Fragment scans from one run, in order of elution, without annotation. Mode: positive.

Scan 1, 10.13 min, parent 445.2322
107.9675	15
216.9222	17
275.0555	12
308.0003	12
341.2032	20
353.2251	13
359.0212	11
399.2350	28
402.0512	16
402.7463	17
443.2967	100
443.3328	51

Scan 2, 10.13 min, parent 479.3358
98.9831	81
107.9657	63
124.9332	50
146.0799	40
311.1387	100
341.1594	48
434.2304	38
435.3526	77

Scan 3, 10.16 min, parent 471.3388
118.0867	62
140.0655	51
226.2048	100
237.0506	51
303.1167	90
413.2228	46
433.0001	59
437.1248	49
452.2883	64
468.3871	46
468.4489	82
469.3906	67
469.4383	49

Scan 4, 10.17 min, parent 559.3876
98.9850	6
124.0864	4
158.9633	5
170.1197	5
178.1186	5
243.1695	7
268.1390	5
326.2414	4
385.2832	6
400.2368	5
515.3235	7
557.2470	5
557.3809	7
559.3821	100

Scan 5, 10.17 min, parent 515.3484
136.0915	46
172.1439	48
245.1293	50
284.2573	50
324.0460	40
337.0597	56
400.0412	52
469.3061	66
475.4173	34
475.9719	46
512.4633	36
513.1957	50
513.3615	100
513.5132	40

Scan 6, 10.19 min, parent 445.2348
80.9436	5
227.1197	5
242.9862	3
347.1649	5
350.0363	3
357.1810	4
380.9954	4
399.2286	15
405.0187	5
430.0858	3
443.2944	19
445.2397	100

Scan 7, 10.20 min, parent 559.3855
88.0413	6
124.0897	6
145.0714	6
196.1069	6
214.9742	7
226.8331	6
249.1495	7
253.2674	8
371.2409	6
515.3168	14
556.3719	6
556.4203	7
557.3673	8
559.3838	100

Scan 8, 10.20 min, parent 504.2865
101.0698	15
191.0291	17
331.1980	15
334.9903	16
355.2415	15
457.2781	45
458.2914	20
461.1947	15
495.8079	24
500.9290	16
501.2983	13
501.3434	29
502.3852	18
504.2866	100

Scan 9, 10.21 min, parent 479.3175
98.9825	14
226.2173	9
294.9694	5
312.1456	5
315.1393	6
373.2106	6
413.1932	5
477.4192	6
479.3217	100

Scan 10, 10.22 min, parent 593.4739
88.0545	7
214.1368	9
295.1180	9
310.3076	8
453.2812	8
479.3241	11
503.3221	6
525.3524	6
535.3041	7
591.2559	9
591.3431	10
591.3908	18
591.8942	9
593.4714	100

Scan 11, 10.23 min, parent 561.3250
139.0776	5
282.2802	6
287.1465	5
310.3044	5
415.2393	6
457.2918	13
479.2843	5
515.3209	11
517.1172	4
536.8590	5
558.3687	11
559.3799	100
559.5173	25
561.3232	75

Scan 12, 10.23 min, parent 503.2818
158.9673	6
168.0798	9
215.0930	7
319.0841	7
358.1883	7
368.7766	5
399.2350	9
437.1875	8
457.2802	17
501.0849	6
501.3294	7
501.3596	15
501.4880	10
503.2821	100

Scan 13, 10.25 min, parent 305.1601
258.0971	9
261.1039	8
303.1022	8
303.3112	10
305.1570	100

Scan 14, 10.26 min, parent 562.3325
172.1426	15
251.8274	11
299.3030	15
310.3091	10
437.1881	10
481.3655	15
515.3182	12
516.3241	13
559.3224	36
559.3810	100
559.5111	48
560.3781	36
560.5366	20
562.3255	70

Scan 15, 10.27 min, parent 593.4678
87.0387	6
178.0676	6
257.1385	6
285.0137	5
309.3249	6
311.2802	7
429.2839	6
511.0035	8
543.1575	8
589.8907	8
590.3481	6
591.3462	11
591.4283	10
593.4765	100

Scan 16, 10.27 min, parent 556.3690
100.0779	53
184.0709	53
203.1240	100
246.9578	66
341.2660	53
358.8229	53
422.9699	81
548.8412	98
553.3713	94
553.4585	68
553.5079	64
553.8360	72
553.8834	47
554.4255	66

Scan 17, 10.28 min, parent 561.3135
87.0453	5
124.0839	5
171.1383	5
260.0587	6
437.2195	5
457.2583	6
493.2420	7
497.3055	9
515.3223	19
524.0345	5
558.3825	5
559.3303	16
559.3833	100
559.5193	30

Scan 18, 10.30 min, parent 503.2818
158.9626	4
218.9203	4
233.1520	3
264.2401	8
399.2304	5
436.9846	5
457.2773	7
459.2881	6
483.3585	5
500.3749	9
501.0176	5
501.3042	6
501.3614	10
503.2890	100

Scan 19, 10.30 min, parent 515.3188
131.0776	63
135.0250	49
176.9503	54
190.9139	100
210.1103	61
275.0841	54
411.2771	71
430.4411	54
445.2526	51
446.6511	49
460.2692	81
490.9752	76
512.2346	63
513.4152	63

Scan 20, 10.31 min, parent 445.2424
208.0463	6
295.0134	9
374.1921	7
380.1027	8
381.7755	8
387.2634	8
399.2405	40
404.9687	5
406.9858	7
442.2894	7
442.4229	5
443.2956	14
443.3405	6
445.2398	100

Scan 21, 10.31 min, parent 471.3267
136.1188	7
177.1192	8
316.3230	6
323.2273	6
327.3551	8
338.2097	4
342.9996	4
367.9567	5
380.3119	4
426.6895	5
443.3054	5
468.2600	5
469.3254	4
471.3302	100

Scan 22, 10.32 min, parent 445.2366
167.0566	4
226.0454	3
249.0710	3
255.2231	4
308.9549	4
311.1830	3
343.1931	3
383.9697	3
425.0168	3
426.3062	3
443.1756	3
443.2939	21
443.3356	12
445.2393	100

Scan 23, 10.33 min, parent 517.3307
133.1003	5
166.9151	4
240.2688	4
311.1318	6
313.9432	4
320.3764	5
335.9411	7
359.0162	3
384.2610	3
448.9762	5
515.0282	3
515.3228	41
515.3574	100
517.3335	9

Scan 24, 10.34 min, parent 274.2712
80.9458	94
150.1037	82
206.8889	91
230.2484	59
256.2642	100

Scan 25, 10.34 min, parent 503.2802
80.0231	9
89.0599	6
227.0866	6
267.2740	8
290.1572	8
357.1902	10
363.1912	6
378.2989	7
399.2375	5
415.2428	6
438.1973	7
457.2759	16
500.3578	8
503.2837	100

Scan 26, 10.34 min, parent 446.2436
120.8462	23
222.0317	10
332.8738	29
358.0056	18
369.2331	19
380.9839	9
401.2284	10
404.9792	11
443.2963	15
443.3510	31
444.2969	9
444.3318	13
446.2452	100

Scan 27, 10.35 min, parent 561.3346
80.9448	7
175.1494	8
282.2733	8
309.3184	6
341.1951	6
445.2303	7
469.3366	6
516.3317	6
518.3611	6
518.9888	7
559.1454	7
559.2964	17
559.3830	100
559.5165	75

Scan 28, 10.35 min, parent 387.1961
140.9675	8
158.9651	7
283.1465	6
304.9770	5
318.9984	7
320.2550	7
321.0170	8
324.3629	7
341.1967	23
346.9890	8
368.3896	5
385.2549	14
385.3176	5
387.2009	100

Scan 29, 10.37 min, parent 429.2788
90.9767	10
190.9008	5
226.9491	9
259.1305	13
319.1860	6
353.1320	6
361.1219	11
381.2896	6
427.3032	100
429.2779	34

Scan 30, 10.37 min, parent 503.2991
104.9928	39
276.9398	39
289.1479	82
347.1826	66
353.2326	50
399.2352	52
439.8760	39
457.2367	50
457.2802	43
460.9964	50
461.0719	61
484.1911	82
500.3631	45
501.3350	100

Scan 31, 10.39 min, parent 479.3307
76.0384	49
98.9812	100
124.9409	64
242.2858	32
308.9511	21
311.1398	27
312.0703	40
413.8015	35
436.3633	26
476.2516	21
476.2809	22

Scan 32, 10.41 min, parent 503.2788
271.3205	5
388.8659	5
437.1914	8
437.2381	3
443.3392	3
447.1688	3
457.2072	4
457.2781	12
458.2424	3
458.2787	6
460.9601	6
462.9485	4
501.3451	14
503.2800	100

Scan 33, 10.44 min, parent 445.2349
222.1386	4
286.9784	6
366.1296	4
369.1827	6
399.2310	9
426.3272	8
429.2400	4
442.2836	5
442.3175	5
442.4431	5
443.2548	8
443.2984	25
443.3725	11
445.2410	100

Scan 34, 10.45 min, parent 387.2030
159.0068	7
341.1924	19
346.9457	6
385.2673	20
387.1984	100

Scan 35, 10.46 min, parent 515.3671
233.1763	26
256.2654	36
333.1773	38
345.1745	39
349.1998	35
397.0045	22
427.2691	44
444.3530	31
469.3062	49
495.3716	32
498.3834	29
512.5013	68
513.2847	24
513.3452	100

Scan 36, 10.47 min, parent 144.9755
87.0655	3
120.9654	4
121.9648	100
131.9599	29

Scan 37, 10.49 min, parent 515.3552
80.9442	5
174.0167	7
184.1289	5
195.0970	5
223.0555	7
226.9561	7
279.1924	6
283.2510	5
449.2385	7
470.3165	5
492.9657	5
513.2002	5
513.3407	26
515.3525	100

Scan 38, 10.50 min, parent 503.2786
198.0826	5
241.1036	4
269.2161	6
299.9691	5
387.8051	5
397.2177	5
413.2721	4
437.2301	9
445.2669	4
457.2853	8
475.0019	6
500.3383	4
501.3259	18
503.2824	100

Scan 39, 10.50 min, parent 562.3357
515.3177	4
559.3842	15
559.5167	100
560.3776	8
560.5197	52
562.3304	12

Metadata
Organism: Homo sapiens
Acquired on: maXis
Study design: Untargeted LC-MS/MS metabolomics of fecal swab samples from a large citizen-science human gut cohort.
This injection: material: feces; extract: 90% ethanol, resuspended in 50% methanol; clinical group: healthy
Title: AmericanGut3K dataset
MassIVE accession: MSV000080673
